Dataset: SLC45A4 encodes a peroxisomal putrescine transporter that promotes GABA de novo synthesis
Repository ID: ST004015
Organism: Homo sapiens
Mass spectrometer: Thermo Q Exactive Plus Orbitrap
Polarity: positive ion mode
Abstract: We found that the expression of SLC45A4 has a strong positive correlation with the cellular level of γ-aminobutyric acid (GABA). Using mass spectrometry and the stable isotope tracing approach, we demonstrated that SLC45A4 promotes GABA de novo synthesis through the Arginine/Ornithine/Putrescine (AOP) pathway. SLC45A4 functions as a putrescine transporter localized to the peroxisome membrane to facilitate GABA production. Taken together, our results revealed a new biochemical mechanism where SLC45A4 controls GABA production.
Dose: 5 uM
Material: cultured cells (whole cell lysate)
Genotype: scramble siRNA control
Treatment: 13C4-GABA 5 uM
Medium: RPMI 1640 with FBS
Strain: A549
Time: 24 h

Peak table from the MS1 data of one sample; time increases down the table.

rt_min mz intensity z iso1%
6.08 154.645 1.1e5 - -
6.08 196.619 1.1e5 - -
6.08 173.053 8.3e4 - -
6.08 85.077 7.2e4 - -
6.08 145.097 6.4e4 - -
6.08 222.112 5.6e4 - -
6.09 390.079 1.5e5 - -
6.09 314.083 1.4e5 - -
6.09 199.164 1.2e5 - -
6.09 155.643 4.6e4 - -
6.09 144.927 4.5e4 - -
6.09 358.011 3.9e4 - -
6.09 163.978 3.4e4 - -
6.09 330.058 2.4e5 - -
6.09 231.083 1.2e5 - -
6.09 234.088 8.1e4 - -
6.09 221.042 6.8e4 - -
6.09 200.971 3.5e4 - -
6.09 298.948 3.1e4 - -
6.09 250.040 3.1e4 - -
6.10 201.933 5.1e4 - -
6.10 334.920 3.9e4 - -
6.10 329.052 3.7e4 - -
6.11 100.087 7.4e4 - -
6.11 428.035 6.9e4 - -
6.11 140.107 3.1e4 - -
6.12 436.940 5.1e4 - -
6.12 292.853 4.4e4 - -
6.13 432.839 6.5e4 - -
6.13 193.980 5.2e4 - -
6.13 139.098 3.3e4 - -
6.13 325.142 3.2e4 - -
6.14 107.120 1.7e5 - -
6.14 222.000 1.5e5 - -
6.14 347.182 9.5e4 - -
6.14 285.182 8.2e4 - -
6.14 352.893 8.1e4 - -
6.14 160.133 4.4e4 - -
6.14 321.130 3.7e4 - -
6.14 199.169 3.3e4 - -
6.14 205.047 3.2e4 - -
6.15 429.239 1.8e5 - -
6.15 638.698 1.3e5 - -
6.15 266.151 1.2e5 - -
6.15 320.892 8.7e4 - -
6.15 184.073 6.9e4 - -
6.15 289.959 6.2e4 - -
6.15 202.021 6.1e4 - -
6.15 318.117 5.6e4 - -
6.15 122.964 5.4e4 - -
6.15 267.107 2.6e5 - -
6.15 329.208 1.3e5 - -
6.15 277.104 1.3e5 - -
6.15 314.897 1.2e5 - -
6.15 401.173 9.3e4 - -
6.15 497.154 8.9e4 - -
6.15 411.876 8.7e4 - -
6.15 191.050 7.8e4 - -
6.15 298.000 7.6e4 - -
6.15 192.966 6.0e4 - -
6.15 322.891 5.9e4 - -
6.15 478.741 5.6e4 - -
6.15 488.807 4.9e4 - -
6.15 267.118 4.3e4 - -
6.15 200.945 3.4e4 - -
6.15 362.912 3.1e4 - -
6.16 313.899 1.4e5 - -
6.16 409.270 1.2e5 - -
6.16 536.783 5.0e4 - -
6.16 280.913 4.7e4 - -
6.16 303.119 4.4e4 - -
6.16 84.912 3.9e4 - -
6.16 416.894 3.4e4 - -
6.16 317.114 2.6e5 - -
6.16 434.828 1.2e5 - -
6.16 472.803 8.1e4 - -
6.16 232.102 7.9e4 - -
6.16 129.649 6.3e4 - -
6.16 302.904 6.2e4 - -
6.16 430.243 5.7e4 - -
6.16 204.927 5.1e4 - -
6.16 626.823 5.0e4 - -
6.16 538.762 4.7e4 - -
6.16 335.876 4.5e4 - -
6.16 360.812 4.4e4 - -
6.16 672.695 4.1e4 - -
6.16 358.834 4.1e4 - -
6.16 568.781 3.4e4 - -
6.16 454.831 3.1e4 - -
6.17 378.925 2.8e5 1 14
6.17 180.871 2.3e5 - -
6.17 336.870 1.7e5 - -
6.17 274.909 1.6e5 - -
6.17 414.896 1.4e5 - -
6.17 332.064 1.0e5 - -
6.17 408.342 8.2e4 - -
6.17 322.141 7.8e4 - -
6.17 354.950 6.8e4 - -
6.17 532.824 6.4e4 - -
6.17 331.151 6.4e4 - -
